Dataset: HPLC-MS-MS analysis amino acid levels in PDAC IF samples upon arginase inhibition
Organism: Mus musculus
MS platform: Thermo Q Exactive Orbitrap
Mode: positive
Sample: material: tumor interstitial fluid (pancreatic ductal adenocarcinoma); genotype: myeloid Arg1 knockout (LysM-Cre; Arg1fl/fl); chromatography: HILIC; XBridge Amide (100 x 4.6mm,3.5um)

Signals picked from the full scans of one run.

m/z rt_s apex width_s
339.0170 411 5.8e4 17
256.9733 411 5.5e4 13
495.2402 411 5.3e4 8
132.0769 411 5.3e4 14
490.2852 411 5.1e4 8
259.0599 411 4.2e4 19
150.9766 411 4.2e4 12
312.1298 411 4.1e4 6
392.9056 411 3.5e4 9
226.0477 411 3.3e4 16
245.0422 411 3.3e4 16
323.0394 411 2.6e4 14
359.3147 411 2.5e4 19
140.0017 412 7.2e5 20
200.0541 412 6.3e5 8
212.9573 412 5.9e5 8
186.9952 412 4.0e5 11
163.1089 412 3.9e5 8
175.9988 412 2.3e5 8
183.0613 412 2.2e5 19
120.1033 412 2.2e5 10
262.9815 412 2.0e5 14
276.0402 412 1.9e5 8
225.0718 412 1.7e5 19
185.0912 412 1.6e5 10
185.0212 412 1.4e5 19
199.9990 412 1.4e5 19
184.0454 412 1.2e5 19
240.0654 412 1.1e5 17
260.0441 412 1.1e5 17
214.9553 412 1.0e5 7
243.9439 412 9.1e4 9
160.0248 412 9.0e4 8
206.0272 412 8.4e4 16
127.1229 412 8.0e4 32
295.0343 412 7.4e4 7
239.9770 412 7.2e4 14
226.0817 412 7.0e4 8
98.9749 412 6.8e4 20
297.9907 412 6.7e4 17
180.0323 412 6.1e4 11
124.0239 412 5.9e4 16
224.0879 412 5.9e4 14
164.0682 412 5.8e4 6
272.0863 412 5.6e4 6
245.1147 412 5.5e4 13
247.0036 412 5.1e4 13
182.0254 412 3.8e4 17
198.9889 412 3.7e4 8
148.0424 412 3.5e4 13
338.9763 412 3.3e4 10
338.9664 412 3.1e4 11
87.0916 412 2.9e4 51
229.1409 412 2.7e4 20
311.0397 414 7.1e5 8
137.0512 414 6.1e5 10
137.0400 414 5.7e5 11
137.0408 414 5.4e5 9
137.0501 414 4.2e5 10
121.0396 414 4.1e5 13
178.0721 414 2.3e5 10
467.1884 414 2.2e5 6
206.0772 414 2.0e5 19
137.0635 414 1.7e5 6
177.0746 414 1.2e5 7
173.1165 414 1.1e5 7
235.0135 414 1.0e5 7
116.8907 414 8.1e4 22
377.1448 414 7.7e4 6
221.1619 414 7.1e4 8
180.0418 414 6.2e4 9
119.0352 414 6.1e4 10
82.0263 414 4.8e4 35
246.7838 414 4.7e4 36
156.1129 414 3.4e4 36
117.1134 415 7.5e5 7
345.2489 415 7.4e5 6
101.0709 415 4.7e5 42
114.8927 415 3.7e5 36
98.9187 415 2.5e5 17
129.1022 415 2.5e5 44
115.0631 415 2.2e5 9
137.0529 415 2.0e5 9
213.1959 415 1.2e5 9
300.1662 415 1.1e5 6
451.2142 415 1.0e5 7
213.9343 415 9.3e4 7
274.1645 415 9.1e4 6
137.0287 415 8.6e4 9
86.0712 415 7.9e4 9
311.1456 415 7.3e4 6
197.9603 415 7.1e4 10
217.1044 415 5.9e4 35
317.0557 415 5.1e4 23
238.9868 415 4.4e4 9
166.0543 415 4.2e4 19
187.0963 415 3.9e4 11
215.9315 415 3.9e4 14
170.0812 415 3.3e4 9
137.0414 417 6.7e5 4
